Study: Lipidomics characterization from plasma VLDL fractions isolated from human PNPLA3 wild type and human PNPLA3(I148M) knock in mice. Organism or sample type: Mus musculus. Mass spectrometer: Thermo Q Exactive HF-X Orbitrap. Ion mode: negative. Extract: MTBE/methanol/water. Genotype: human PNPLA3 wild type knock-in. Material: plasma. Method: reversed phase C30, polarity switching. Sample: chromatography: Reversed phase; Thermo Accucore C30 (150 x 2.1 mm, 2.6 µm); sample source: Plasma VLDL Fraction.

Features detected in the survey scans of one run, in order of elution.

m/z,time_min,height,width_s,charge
680.665,21.92,1.8e5,10,-
308.917,21.92,1.7e5,8,-
1011.873,21.92,1.6e5,7,-
265.951,21.92,1.4e5,10,-
664.671,21.92,1.4e5,10,-
384.949,21.92,1.3e5,15,-
238.008,21.92,1.3e5,10,-
524.514,21.92,1.3e5,12,-
286.057,21.92,1.3e5,6,-
290.111,21.92,1.2e5,10,-
429.136,21.92,1.2e5,7,-
427.157,21.92,1.1e5,17,-
356.120,21.92,1.0e5,10,-
362.942,21.93,3.3e5,8,-
257.126,21.93,2.6e5,8,-
314.109,21.93,2.6e5,8,-
341.108,21.93,2.6e5,8,-
357.078,21.93,2.5e5,9,-
357.153,21.93,2.3e5,10,-
208.049,21.93,2.2e5,8,-
304.127,21.93,2.1e5,9,-
336.942,21.93,2.1e5,6,-
404.882,21.93,2.0e5,7,-
334.898,21.93,2.0e5,6,-
227.028,21.93,1.9e5,9,-
266.911,21.93,1.8e5,9,-
383.119,21.93,1.7e5,6,-
240.929,21.93,1.5e5,6,-
365.135,21.93,1.4e5,17,-
297.082,21.93,1.4e5,8,-
472.916,21.93,1.4e5,8,-
468.898,21.93,1.1e5,12,-
291.087,21.93,1.0e5,9,-
406.881,21.93,9.9e4,4,-
510.498,21.93,9.8e4,17,-
301.525,21.93,9.5e4,22,-
301.116,21.95,2.7e5,11,-
402.985,21.95,2.4e5,10,-
303.132,21.95,1.9e5,4,-
258.121,21.95,1.5e5,17,-
219.110,21.95,1.4e5,8,-
525.471,21.95,1.3e5,54,-
400.910,21.95,1.3e5,10,-
298.116,21.95,1.2e5,9,-
202.918,21.95,1.1e5,18,-
280.083,21.95,1.1e5,10,-
227.115,21.95,9.7e4,20,-
299.148,21.95,9.5e4,10,-
287.062,21.95,9.3e4,5,-
314.061,21.95,8.9e4,8,-
371.902,21.96,2.9e5,8,-
446.907,21.96,2.6e5,11,-
225.897,21.96,2.4e5,8,-
404.929,21.96,2.3e5,6,-
241.095,21.96,2.2e5,15,-
327.093,21.96,2.1e5,8,-
301.077,21.96,2.1e5,9,-
231.110,21.96,2.1e5,9,-
355.125,21.96,2.1e5,4,-
224.970,21.96,1.7e5,5,-
277.072,21.96,1.7e5,12,-
273.121,21.96,1.6e5,12,-
239.950,21.96,1.5e5,9,-
262.075,21.96,1.4e5,9,-
293.103,21.96,1.4e5,14,-
215.868,21.96,1.4e5,4,-
398.887,21.96,1.3e5,5,-
213.099,21.96,1.3e5,32,-
259.105,21.96,1.1e5,8,-
259.055,21.96,1.0e5,3,-
363.004,21.96,9.7e4,6,-
538.960,21.96,9.6e4,18,-
430.929,21.96,9.5e4,6,-
200.919,21.96,9.4e4,39,-
542.856,21.96,8.3e4,10,-
222.878,21.96,7.9e4,4,-
313.164,21.96,7.5e4,7,-
317.097,21.97,3.0e5,8,-
267.010,21.97,2.7e5,8,-
402.885,21.97,2.7e5,7,-
579.573,21.97,2.6e5,17,1
303.914,21.97,2.4e5,9,-
332.923,21.97,2.3e5,10,-
455.152,21.97,2.0e5,10,-
250.981,21.97,1.5e5,111,-
279.010,21.97,1.5e5,8,-
212.911,21.97,1.5e5,9,-
375.164,21.97,1.4e5,24,-
385.135,21.97,1.4e5,6,-
345.103,21.97,1.4e5,4,-
300.132,21.97,1.4e5,13,-
253.956,21.97,1.4e5,7,-
317.966,21.97,1.3e5,17,-
209.927,21.97,1.3e5,5,-
371.082,21.97,1.3e5,11,-
248.888,21.97,1.2e5,14,-
708.697,21.97,1.2e5,9,-
503.883,21.97,1.0e5,7,-
371.169,21.97,1.0e5,15,-
596.572,21.97,8.5e4,11,-
